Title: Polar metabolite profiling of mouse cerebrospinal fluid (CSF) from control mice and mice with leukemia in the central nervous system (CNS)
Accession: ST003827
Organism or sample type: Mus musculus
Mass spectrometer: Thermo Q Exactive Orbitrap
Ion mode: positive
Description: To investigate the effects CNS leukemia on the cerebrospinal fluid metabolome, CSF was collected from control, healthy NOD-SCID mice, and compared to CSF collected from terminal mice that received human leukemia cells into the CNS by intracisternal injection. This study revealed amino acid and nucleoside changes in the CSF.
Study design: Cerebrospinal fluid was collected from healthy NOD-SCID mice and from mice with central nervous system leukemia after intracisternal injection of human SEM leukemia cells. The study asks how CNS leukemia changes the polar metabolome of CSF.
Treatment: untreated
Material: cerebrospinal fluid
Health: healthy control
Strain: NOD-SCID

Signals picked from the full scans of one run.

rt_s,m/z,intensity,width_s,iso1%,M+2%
568,72.044,2.2e5,13,-,-
568,200.091,2.0e5,11,-,-
570,363.091,2.3e6,22,-,-
570,342.102,1.0e6,19,-,-
570,446.186,1.0e6,13,-,-
570,127.039,9.2e5,19,-,-
570,219.133,6.9e5,13,-,-
570,189.087,6.6e5,32,-,-
570,140.070,4.4e5,21,-,-
570,269.105,3.9e5,27,-,-
570,199.071,3.7e5,21,-,-
570,444.112,3.6e5,21,-,-
570,337.134,3.4e5,11,-,-
570,97.028,2.6e5,10,-,-
570,254.065,2.5e5,24,-,-
570,98.060,2.0e5,10,-,-
570,125.107,2.0e5,8,-,-
572,96.044,1.2e6,16,-,-
572,285.069,5.7e5,13,-,-
572,227.066,5.5e5,21,-,-
572,258.079,3.1e5,37,-,-
572,358.123,3.0e5,49,-,-
572,204.134,2.8e5,18,-,-
572,269.113,2.7e5,41,-,-
572,431.383,2.2e5,13,-,-
572,437.091,2.2e5,10,-,-
572,313.102,1.9e5,13,-,-
573,245.076,2.0e6,16,13,-
573,393.102,1.4e6,33,-,-
573,370.144,6.2e5,10,-,-
573,115.039,5.5e5,16,-,-
573,223.092,4.6e5,18,-,-
573,237.108,4.6e5,24,-,-
573,394.133,4.2e5,40,-,-
573,302.049,3.6e5,10,-,-
573,211.071,3.3e5,32,-,-
573,321.128,2.4e5,22,-,-
573,376.086,2.2e5,26,-,-
575,203.114,1.3e6,13,-,-
575,247.044,6.3e5,13,-,-
575,145.060,5.1e5,18,-,-
575,162.069,4.2e5,13,-,-
575,210.087,3.9e5,16,-,-
575,331.065,3.2e5,29,-,-
575,197.055,3.1e5,8,-,-
575,163.050,2.1e5,18,-,-
575,379.134,2.0e5,11,-,-
576,233.076,2.2e6,22,-,-
576,236.123,8.6e5,16,-,-
576,215.066,7.4e5,29,-,-
576,267.097,6.7e5,18,-,-
576,334.112,6.6e5,43,-,-
576,403.084,6.1e5,24,-,-
576,291.081,6.1e5,25,-,-
576,135.055,5.5e5,62,-,-
576,205.118,5.2e5,18,-,-
576,294.117,4.9e5,29,-,-
576,329.097,4.8e5,18,-,-
576,139.050,4.6e5,51,-,-
576,319.113,3.8e5,84,-,-
576,176.082,2.9e5,61,-,-
576,458.149,2.8e5,11,-,-
576,345.221,2.7e5,14,-,-
576,364.095,2.5e5,18,-,-
576,312.070,2.4e5,16,-,-
578,265.102,1.3e6,27,-,-
578,229.081,1.2e6,16,-,-
578,188.091,8.0e5,45,-,-
578,438.123,7.6e5,19,-,-
578,85.076,6.9e5,24,-,-
578,316.102,6.8e5,21,-,-
578,140.143,6.3e5,64,-,-
578,188.055,5.2e5,32,-,-
578,248.123,5.1e5,22,-,-
578,327.070,4.9e5,24,-,-
578,257.066,4.9e5,14,-,-
578,426.160,3.8e5,24,-,-
578,291.118,3.7e5,49,-,-
578,246.108,3.6e5,24,-,-
578,339.102,3.6e5,29,-,-
578,369.053,3.1e5,35,-,-
578,120.044,3.1e5,19,-,-
578,406.097,2.5e5,35,-,-
578,398.165,2.3e5,10,-,-
578,391.086,2.2e5,16,-,-
580,302.097,3.0e5,8,-,-
580,432.112,2.2e5,10,-,-
581,344.217,1.4e6,27,-,-
581,399.143,1.2e6,16,-,-
581,208.081,9.2e5,37,-,-
581,370.133,5.0e5,57,-,-
581,432.171,4.4e5,27,-,-
581,109.076,3.7e5,68,-,-
581,338.144,3.5e5,13,-,-
581,376.123,3.4e5,37,-,-
581,168.029,3.3e5,14,-,-
581,361.123,3.2e5,53,-,-
581,414.123,3.0e5,70,-,-
581,116.126,2.5e5,22,-,-
581,323.107,2.5e5,26,-,-
